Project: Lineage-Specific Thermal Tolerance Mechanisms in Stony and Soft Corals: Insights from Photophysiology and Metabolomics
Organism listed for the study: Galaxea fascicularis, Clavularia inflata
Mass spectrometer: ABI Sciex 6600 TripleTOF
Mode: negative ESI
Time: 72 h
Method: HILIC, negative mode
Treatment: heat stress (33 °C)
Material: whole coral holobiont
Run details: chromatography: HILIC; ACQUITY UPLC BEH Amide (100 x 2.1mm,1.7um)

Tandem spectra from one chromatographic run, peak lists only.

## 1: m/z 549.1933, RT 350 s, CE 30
149.072 128
243.100 999

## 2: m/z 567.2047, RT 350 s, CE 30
149.075 782
243.079 143
243.098 999

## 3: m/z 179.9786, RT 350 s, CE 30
74.028 999

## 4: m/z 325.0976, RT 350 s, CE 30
81.048 221
122.060 181
149.070 999
250.043 259

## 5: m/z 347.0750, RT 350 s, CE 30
166.952 234
248.976 999

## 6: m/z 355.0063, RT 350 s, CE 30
122.981 410
182.994 999

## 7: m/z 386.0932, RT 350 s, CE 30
61.990 999

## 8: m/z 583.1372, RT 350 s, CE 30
243.096 136
317.053 999
317.071 141
583.140 766

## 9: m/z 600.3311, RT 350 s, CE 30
258.185 170
317.054 471
318.063 472
556.295 999
556.325 187
600.339 519

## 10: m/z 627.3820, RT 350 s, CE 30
583.268 283
627.377 999

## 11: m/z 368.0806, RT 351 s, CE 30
59.014 98
61.988 999

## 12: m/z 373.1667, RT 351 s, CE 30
59.015 531
112.038 209
130.089 225
131.082 113
181.095 133
200.194 140
288.894 252
319.073 176
338.124 182
338.141 999
346.096 92

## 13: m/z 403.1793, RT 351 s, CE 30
61.991 49
150.072 307
158.043 670
225.089 188
281.111 999
283.055 211
309.010 110
318.052 112

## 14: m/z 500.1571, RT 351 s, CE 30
61.990 39
114.055 53
128.036 111
145.012 24
145.066 24
145.091 83
158.047 999
212.135 29
256.127 236
317.048 70
482.301 43

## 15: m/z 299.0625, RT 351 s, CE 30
59.015 685
222.753 166
222.938 999
223.137 666
223.749 167
223.937 667
225.023 167
225.051 335
225.259 167
227.005 504
227.260 168

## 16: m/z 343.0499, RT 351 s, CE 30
101.024 181
157.032 113
257.196 288
283.252 454
283.260 757
343.048 999

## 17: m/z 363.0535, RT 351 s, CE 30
144.078 999

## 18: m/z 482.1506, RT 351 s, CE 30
158.045 999

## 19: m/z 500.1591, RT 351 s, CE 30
145.060 104
158.047 999
223.107 194
256.122 324

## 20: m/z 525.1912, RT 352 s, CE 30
495.183 466
525.192 999

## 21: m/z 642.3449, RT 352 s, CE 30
314.179 8
429.208 10
527.312 51
624.337 40
642.347 999

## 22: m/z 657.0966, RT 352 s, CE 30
523.186 563
642.354 999
657.099 505

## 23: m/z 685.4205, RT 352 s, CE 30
641.398 458
685.426 999

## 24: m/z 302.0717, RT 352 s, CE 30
61.988 999
180.026 339

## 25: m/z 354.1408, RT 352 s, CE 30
162.078 999

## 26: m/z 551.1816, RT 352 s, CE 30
209.070 999
369.018 624

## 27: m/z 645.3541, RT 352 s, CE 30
645.316 200
645.344 999
645.373 200
645.413 100

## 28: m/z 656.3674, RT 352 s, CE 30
59.016 22
612.352 214
638.364 73
656.366 999

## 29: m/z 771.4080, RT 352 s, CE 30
727.402 194
771.399 999

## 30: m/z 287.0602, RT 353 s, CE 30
59.014 999
82.976 202
188.943 533
204.912 79

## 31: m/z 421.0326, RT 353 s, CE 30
59.015 226
188.940 202
204.987 999
294.902 378
294.919 378
339.026 676
339.051 270

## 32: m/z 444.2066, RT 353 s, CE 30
214.160 999

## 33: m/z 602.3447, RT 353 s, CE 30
416.841 391
572.336 344
584.347 347
602.352 999

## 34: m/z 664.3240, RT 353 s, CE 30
314.180 418
451.194 501
646.315 999

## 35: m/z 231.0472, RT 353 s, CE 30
59.015 999

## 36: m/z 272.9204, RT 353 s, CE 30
82.973 57
82.980 62
188.939 999

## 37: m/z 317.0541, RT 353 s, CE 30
80.967 72
94.981 22
101.021 9
148.987 8
149.000 38
152.988 61
164.983 92
206.991 87
225.005 189
225.030 13
317.054 999

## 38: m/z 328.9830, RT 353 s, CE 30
59.014 518
141.018 999
164.975 222
222.924 45
244.901 24
246.982 65
248.984 36

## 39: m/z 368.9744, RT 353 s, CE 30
59.015 257
61.994 66
141.013 132
186.965 19
188.937 278
204.971 999
244.916 22

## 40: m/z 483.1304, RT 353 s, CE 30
59.015 43
141.017 153
179.051 52
294.906 124
341.069 13
341.088 20
341.110 202
400.872 999
400.930 21

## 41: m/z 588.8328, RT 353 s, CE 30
400.873 71
400.890 31
499.149 45
506.840 999

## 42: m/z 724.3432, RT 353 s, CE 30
664.312 624
664.333 999

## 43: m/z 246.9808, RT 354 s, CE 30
59.015 999
141.016 36
166.948 16

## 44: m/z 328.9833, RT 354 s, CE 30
59.014 599
141.017 999
164.981 75
204.909 27
246.979 52

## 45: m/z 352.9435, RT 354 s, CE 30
188.939 999
270.940 37
294.910 12

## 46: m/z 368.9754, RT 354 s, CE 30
59.015 142
99.007 38
141.017 107
188.938 56
204.971 999
244.901 14
246.978 57
268.973 24

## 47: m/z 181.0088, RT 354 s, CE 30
59.015 999

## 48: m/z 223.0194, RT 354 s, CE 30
59.015 999

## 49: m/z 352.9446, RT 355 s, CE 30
59.014 11
188.940 999
270.942 34

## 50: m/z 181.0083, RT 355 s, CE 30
59.015 999

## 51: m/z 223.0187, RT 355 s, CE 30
59.015 999

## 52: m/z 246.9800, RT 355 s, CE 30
59.014 999
141.018 22

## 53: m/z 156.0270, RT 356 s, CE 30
59.016 304
60.015 51
74.025 999

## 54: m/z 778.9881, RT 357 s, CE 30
59.016 14
141.018 37
204.968 21
246.981 33
286.968 44
328.989 107
368.978 137
410.954 15
410.989 573
450.978 470
492.975 25
492.996 148
516.946 31
532.984 999
574.985 148
575.026 38
598.951 18
614.988 793
615.055 49
656.995 19
680.945 26
696.988 205

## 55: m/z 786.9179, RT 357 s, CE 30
59.014 16
141.017 80
458.911 100
458.932 16
540.914 479
614.980 14
622.917 999
622.996 14
704.919 364
724.818 20

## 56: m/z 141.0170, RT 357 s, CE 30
59.016 999

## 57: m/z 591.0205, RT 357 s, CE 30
59.014 56
141.017 999
181.008 31
223.020 250
246.978 86
263.011 275
305.022 209
326.999 41
328.985 92
344.007 33
345.016 297
387.020 40
410.991 21
426.990 11
427.033 11
588.862 12

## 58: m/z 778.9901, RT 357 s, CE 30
141.017 26
246.980 21
246.993 10
286.966 15
328.982 133
368.978 199
410.986 744
434.942 19
450.980 372
492.991 209
516.953 78
532.980 999
574.987 149
598.951 117
599.961 22
614.987 713
656.965 11
678.966 29
680.953 17
696.985 100

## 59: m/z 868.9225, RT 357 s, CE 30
59.014 27
141.015 251
458.935 32
540.895 26
540.918 152
622.916 659
704.920 999
786.920 586
868.932 33

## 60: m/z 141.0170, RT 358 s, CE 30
59.016 999

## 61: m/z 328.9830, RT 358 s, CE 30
59.014 567
141.017 999
164.978 79
246.981 44

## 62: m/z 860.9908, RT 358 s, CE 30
141.015 59
328.983 50
368.978 21
368.986 48
410.986 287
450.964 106
450.986 59
492.988 215
532.985 454
574.993 246
614.984 999
656.971 171
657.001 78
657.021 28
680.960 58
696.953 44
696.993 732
778.960 31
778.995 116

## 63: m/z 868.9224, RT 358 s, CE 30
59.013 18
141.018 181
376.896 21
532.984 13
540.905 95
540.921 67
622.913 591
704.919 999
786.926 539
